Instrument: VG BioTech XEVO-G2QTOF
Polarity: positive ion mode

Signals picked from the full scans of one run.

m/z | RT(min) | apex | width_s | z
198.992 | 2.73 | 4.1e2 | 1 | -
299.103 | 2.73 | 5.5e2 | 2 | -
213.035 | 2.73 | 3.7e2 | 1 | -
171.996 | 2.73 | 3.4e2 | 1 | -
161.068 | 2.73 | 3.2e2 | 1 | -
286.002 | 2.73 | 4.4e2 | 2 | -
154.990 | 2.73 | 4.7e2 | 1 | -
241.004 | 2.74 | 3.4e2 | 1 | -
198.995 | 2.74 | 4.3e2 | 2 | -
133.065 | 2.76 | 3.6e2 | 1 | -
169.977 | 2.77 | 5.9e2 | 5 | -
204.139 | 2.78 | 3.5e2 | 1 | -
298.098 | 2.78 | 5.3e2 | 1 | -
250.147 | 2.78 | 5.1e2 | 3 | -
130.966 | 2.79 | 5.7e2 | 3 | -
128.951 | 2.79 | 6.7e2 | 4 | -
110.021 | 2.80 | 3.3e2 | 1 | -
186.956 | 2.80 | 8.6e2 | 6 | -
130.967 | 2.80 | 4.3e2 | 3 | -
161.086 | 2.80 | 3.7e2 | 0 | -
161.081 | 2.81 | 3.2e2 | 1 | -
154.993 | 2.82 | 4.0e2 | 3 | -
169.976 | 2.83 | 4.3e2 | 2 | -
182.985 | 2.83 | 5.4e2 | 3 | 1
192.066 | 2.84 | 4.3e2 | 1 | -
144.081 | 2.84 | 5.0e2 | 2 | -
128.948 | 2.84 | 3.5e2 | 1 | -
281.095 | 2.84 | 3.2e2 | 1 | -
130.966 | 2.84 | 5.0e2 | 3 | -
169.979 | 2.84 | 4.3e2 | 1 | -
281.100 | 2.85 | 5.2e2 | 2 | -
334.028 | 2.85 | 5.1e2 | 1 | -
147.063 | 2.85 | 3.6e2 | 0 | -
132.082 | 2.85 | 3.6e2 | 2 | -
307.166 | 2.85 | 4.9e2 | 1 | -
154.992 | 2.85 | 3.4e2 | 2 | -
334.033 | 2.86 | 3.7e2 | 2 | -
186.954 | 2.86 | 5.2e2 | 1 | -
159.095 | 2.86 | 5.0e2 | 1 | -
281.105 | 2.87 | 4.4e2 | 1 | -
307.171 | 2.87 | 4.6e2 | 1 | -
235.157 | 2.87 | 3.9e2 | 2 | -
117.090 | 2.87 | 3.5e2 | 1 | -
235.151 | 2.87 | 3.7e2 | 1 | -
324.086 | 2.88 | 3.2e2 | 1 | -
395.014 | 2.88 | 5.9e2 | 1 | -
182.982 | 2.88 | 3.8e2 | 2 | -
342.106 | 2.88 | 9.2e2 | 2 | -
137.023 | 2.89 | 6.2e2 | 2 | 1
193.053 | 2.89 | 4.5e2 | 1 | -
155.034 | 2.89 | 7.0e2 | 3 | -
395.020 | 2.89 | 5.8e2 | 3 | -
114.038 | 2.89 | 5.3e2 | 2 | -
324.096 | 2.89 | 6.0e2 | 3 | -
135.045 | 2.89 | 3.7e2 | 3 | -
182.047 | 2.90 | 3.1e2 | 2 | -
192.039 | 2.90 | 7.0e2 | 2 | -
173.021 | 2.90 | 5.6e2 | 1 | -
395.010 | 2.90 | 3.6e2 | 1 | -
177.056 | 2.90 | 4.5e2 | 1 | -
139.038 | 2.90 | 3.7e2 | 2 | -
177.059 | 2.91 | 4.0e2 | 1 | -
110.021 | 2.91 | 3.4e2 | 1 | -
324.086 | 2.91 | 3.3e2 | 1 | -
395.013 | 2.91 | 3.7e2 | 1 | -
169.978 | 2.91 | 3.3e2 | 2 | -
188.070 | 2.92 | 5.4e2 | 1 | -
196.046 | 2.93 | 3.7e2 | 1 | -
396.053 | 2.93 | 4.0e2 | 1 | -
103.055 | 2.93 | 4.0e2 | 1 | -
379.041 | 2.93 | 3.1e2 | 1 | -
378.037 | 2.94 | 5.9e2 | 1 | 1
381.094 | 2.94 | 3.7e2 | 1 | -
186.958 | 2.94 | 6.9e2 | 3 | -
279.137 | 2.94 | 4.6e2 | 1 | -
158.080 | 2.95 | 5.0e2 | 2 | -
381.100 | 2.95 | 3.7e2 | 1 | -
163.074 | 2.95 | 8.4e2 | 1 | -
188.073 | 2.96 | 3.4e2 | 1 | -
182.987 | 2.97 | 3.6e2 | 1 | -
130.966 | 2.97 | 5.2e2 | 1 | -
154.991 | 2.98 | 4.6e2 | 2 | -
179.110 | 2.99 | 6.0e2 | 3 | -
110.021 | 2.99 | 3.3e2 | 1 | -
128.951 | 3.00 | 4.3e2 | 4 | -
193.048 | 3.01 | 5.5e2 | 1 | -
169.976 | 3.01 | 5.6e2 | 4 | -
307.176 | 3.01 | 6.1e2 | 3 | -
182.986 | 3.01 | 3.7e2 | 2 | -
155.154 | 3.01 | 3.2e2 | 2 | -
193.050 | 3.02 | 6.9e2 | 1 | -
341.138 | 3.03 | 8.5e2 | 2 | 1
341.136 | 3.03 | 8.3e2 | 2 | 1
161.058 | 3.03 | 4.3e2 | 1 | -
254.107 | 3.05 | 3.9e2 | 1 | -
279.095 | 3.05 | 3.6e2 | 1 | -
225.073 | 3.05 | 6.7e2 | 1 | -
193.085 | 3.05 | 5.7e2 | 3 | -
440.041 | 3.05 | 3.8e2 | 1 | -
225.077 | 3.05 | 6.4e2 | 2 | -
